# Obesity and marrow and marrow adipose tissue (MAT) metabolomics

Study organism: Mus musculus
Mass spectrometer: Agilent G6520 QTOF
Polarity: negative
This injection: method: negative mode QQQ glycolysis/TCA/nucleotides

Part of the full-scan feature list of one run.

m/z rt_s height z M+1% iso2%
532.317 1001 1.2e3 - - -
235.927 1001 8.8e2 - - -
477.264 1001 8.3e2 - - -
335.903 1002 1.3e3 - - -
432.267 1002 9.1e2 - - -
314.908 1003 2.2e3 - - -
326.028 1003 1.3e3 - - -
581.360 1003 9.5e2 - - -
544.301 1003 8.1e2 - - -
447.263 1004 1.1e3 - - -
636.364 1004 8.5e2 - - -
499.283 1005 1.2e3 - - -
460.237 1005 1.2e3 - - -
219.087 1005 1.1e3 - - -
419.214 1007 1.3e3 - - -
260.922 1007 1.0e3 - - -
458.225 1007 8.5e2 - - -
372.138 1007 8.3e2 - - -
334.145 1007 8.0e2 - - -
635.360 1008 2.0e3 - - -
673.350 1008 1.4e3 1 38 41
187.095 1008 1.1e3 - - -
528.296 1008 9.0e2 - - -
346.094 1008 8.7e2 - - -
753.385 1008 8.1e2 - - -
530.315 1009 1.8e3 - - -
477.270 1009 1.2e3 - - -
288.073 1009 1.1e3 - - -
346.099 1009 1.0e3 - - -
281.251 1009 8.3e2 - - -
111.009 1010 1.7e3 - - -
209.068 1010 1.0e3 - - -
546.313 1010 9.6e2 - - -
332.127 1010 8.6e2 - - -
404.997 1010 8.2e2 - - -
511.286 1010 8.0e2 - - -
434.300 1011 1.3e3 - - -
152.988 1011 9.9e2 - - -
331.921 1011 9.4e2 - - -
195.037 1011 9.0e2 - - -
